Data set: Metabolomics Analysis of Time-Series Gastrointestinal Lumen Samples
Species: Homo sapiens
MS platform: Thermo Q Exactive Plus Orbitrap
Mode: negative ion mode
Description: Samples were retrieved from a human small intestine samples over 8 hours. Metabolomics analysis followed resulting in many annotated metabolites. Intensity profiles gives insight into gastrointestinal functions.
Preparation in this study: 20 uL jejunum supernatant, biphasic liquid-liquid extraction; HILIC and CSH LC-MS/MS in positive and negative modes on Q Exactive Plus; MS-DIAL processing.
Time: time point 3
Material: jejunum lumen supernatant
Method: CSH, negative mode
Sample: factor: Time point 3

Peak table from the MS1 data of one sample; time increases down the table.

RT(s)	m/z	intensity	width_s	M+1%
384	137.0259	9.0e4	6	-
385	213.0192	1.6e5	9	-
386	213.0866	1.3e5	4	-
386	201.0242	1.2e5	2	-
387	116.9269	1.4e5	3	-
387	269.2480	1.2e5	2	-
388	626.5268	1.4e5	4	-
388	146.9643	1.0e5	4	-
388	213.0889	1.8e5	7	-
388	300.9111	8.6e4	21	-
389	156.9419	1.7e5	7	-
389	215.0812	1.1e5	3	-
389	212.1083	1.0e5	5	-
389	414.8859	9.4e4	9	-
390	212.0416	1.3e5	3	-
391	396.9294	1.5e5	9	-
391	409.2432	1.0e5	3	-
391	232.9781	1.5e5	8	-
391	215.0814	1.0e5	2	-
391	358.9449	1.2e5	9	-
392	213.0883	1.6e5	3	-
392	233.9230	1.5e5	5	-
392	212.9268	3.5e5	2	-
392	211.2249	3.1e5	2	-
392	121.0279	1.2e5	5	-
392	336.9630	1.1e5	9	-
393	240.9445	1.1e5	12	-
393	116.0238	9.8e4	8	-
393	216.0758	9.7e4	5	-
394	212.0460	2.2e5	4	-
394	418.9115	1.0e5	6	-
394	213.0887	1.9e5	4	-
394	393.2831	1.9e5	7	-
394	486.8980	1.2e5	2	-
395	135.0341	2.5e5	7	-
395	213.1359	1.8e5	3	-
395	393.2941	1.7e5	2	-
395	212.0127	4.9e5	2	-
396	530.4645	2.7e5	4	-
396	601.5245	1.1e5	3	-
397	602.5270	1.3e5	2	-
397	529.4607	6.2e5	5	-
397	599.5271	2.9e5	6	41
397	623.5715	1.9e5	3	-
397	284.9894	1.1e5	8	-
398	227.2006	1.4e5	2	-
398	381.0079	9.5e4	4	-
398	213.0888	1.7e5	5	-
399	577.4127	9.7e4	7	-
399	291.0428	8.0e4	19	-
399	194.9873	9.1e4	7	-
399	316.9832	1.1e5	1	-
399	215.0810	9.5e4	2	-
400	140.9841	9.5e4	4	-
401	297.9966	1.5e5	4	-
402	614.5263	1.2e5	3	-
402	336.9630	9.5e4	10	-
402	619.4594	8.7e4	4	-
402	414.8858	1.1e5	3	-
402	212.0994	2.2e5	2	-
402	418.9115	9.1e4	8	-
403	423.4194	1.9e5	3	-
403	213.0887	1.6e5	8	-
403	218.9624	1.1e5	7	-
403	211.0660	9.7e4	11	-
404	486.8985	9.9e4	10	-
404	213.1357	1.5e5	7	-
404	611.5030	1.5e5	4	-
404	215.0808	1.0e5	3	-
405	299.0050	1.9e5	8	-
405	212.1032	1.5e5	6	-
405	157.1219	3.9e5	135	-
405	334.1056	1.3e5	14	-
405	409.2433	1.2e5	4	-
405	370.8675	1.1e5	4	-
405	138.0181	9.9e4	7	-
406	212.0515	2.5e5	8	-
406	159.9775	1.1e5	8	-
407	211.2265	2.8e5	8	-
407	871.6889	2.5e5	4	56
407	215.0809	7.8e4	4	-
407	212.0451	1.7e5	2	-
407	300.9112	1.0e5	4	-
407	366.9924	1.0e5	15	-
407	619.4602	1.1e5	8	-
408	845.6731	2.3e5	5	73
408	330.9988	1.2e5	2	-
409	482.3315	1.6e5	10	-
409	316.9832	1.3e5	2	-
409	135.0342	2.7e5	16	-
409	142.0394	1.2e5	5	-
409	230.0479	2.2e5	7	-
409	137.0260	1.2e5	2	-
409	196.0237	1.2e5	9	-
410	139.0054	4.6e5	11	-
411	143.1062	3.4e5	30	-
411	212.0993	2.9e5	7	-
411	325.1832	1.8e5	9	-
411	491.3576	6.7e5	6	37
411	481.3288	4.6e5	10	-
411	132.3650	4.5e5	4	-
411	449.3109	3.7e5	5	-
411	464.3286	3.3e5	9	-
411	132.3682	2.5e5	4	-
411	577.4127	2.4e5	4	-
411	529.2362	2.1e5	2	-
411	483.3263	1.9e5	2	-
411	132.6160	1.8e5	3	-
411	304.2104	1.8e5	6	-
411	507.3760	1.7e5	3	-
411	344.1344	1.6e5	6	-
411	298.1288	1.6e5	2	-
411	370.2428	1.5e5	4	-
411	269.2478	1.5e5	2	-
411	529.6761	8.0e4	3	-
411	419.3184	2.6e5	10	19
411	439.2819	2.2e5	3	-
411	256.2353	1.9e5	21	-
411	507.5127	1.9e5	2	-
411	529.6927	1.7e5	3	-
411	132.6188	7.4e4	4	-
412	213.0198	1.7e5	27	-
412	284.2667	1.5e5	3	-
412	450.3133	1.2e5	5	-
412	379.2673	7.5e4	2	-
413	212.1035	1.6e5	6	-
413	116.9269	1.3e5	4	-
413	212.0388	1.1e5	5	-
413	212.0470	2.2e5	6	-
414	242.9842	1.2e5	3	-
415	138.0181	1.1e5	4	-
416	215.0813	1.1e5	2	-
417	135.0342	2.4e5	7	-
417	234.9198	2.3e5	34	-
417	635.5245	1.6e5	2	-
417	146.0233	1.0e5	9	-
418	658.5661	2.8e5	4	42
418	148.1116	2.1e5	3	-
418	220.0190	1.3e5	3	-
418	634.5214	2.2e5	2	-
418	325.1833	1.4e5	2	-
418	155.9454	1.5e5	4	-
419	426.9806	1.1e5	2	-
419	434.3372	1.0e5	2	-
419	288.9077	2.1e5	9	-
420	135.0339	2.4e5	2	-
420	118.0282	1.7e5	12	-
421	213.0887	1.8e5	3	-
421	447.2167	1.0e5	9	-
421	212.0482	2.2e5	2	-
421	213.1358	1.5e5	3	-
421	358.9448	1.2e5	3	-
422	527.4454	1.3e5	2	-
423	135.0342	2.6e5	4	-
423	336.9088	1.1e5	5	-
424	655.5622	3.5e5	4	43
424	652.5870	3.4e5	4	44
424	654.5585	3.2e5	3	-
424	678.6032	1.2e5	3	-
425	215.0811	1.0e5	8	-
425	298.1289	1.5e5	5	-
425	212.0446	1.4e5	6	-
425	638.5713	1.4e5	4	-
425	215.0669	7.7e4	3	-
426	286.9109	2.8e5	56	-
426	291.0429	9.6e4	7	-
427	577.4130	1.2e5	3	-
428	398.9859	1.0e5	4	-
428	680.5740	3.8e5	4	-
428	393.2944	1.7e5	9	-
428	325.1831	1.5e5	3	-
428	455.0121	1.1e5	3	-
429	507.3720	1.4e5	3	-
429	409.2432	1.1e5	3	-
429	199.1693	1.2e5	4	-
429	215.0812	1.0e5	5	-
429	213.1363	1.6e5	6	-
429	196.0238	1.3e5	3	-
429	704.6181	1.3e5	3	-
430	654.5584	4.0e5	4	-
430	681.5773	2.3e5	3	63
430	211.2244	2.0e5	3	-
430	678.6022	1.7e5	2	-
430	426.9322	1.4e5	4	-
430	374.8933	1.2e5	3	-
430	194.9874	9.8e4	8	-
430	212.0959	3.1e5	16	-
430	345.0145	8.5e4	8	-
431	213.0195	1.7e5	20	-
432	212.0482	1.9e5	16	-
432	211.2236	2.4e5	2	-
432	212.9286	2.4e5	4	-
432	157.0855	1.0e5	8	-
433	212.0517	2.8e5	14	-
433	336.9631	1.1e5	8	-
433	344.9291	1.7e5	2	-
433	492.3607	1.6e5	5	-
433	233.9231	1.4e5	4	-
433	447.2170	1.2e5	2	-
433	334.1056	1.1e5	11	-
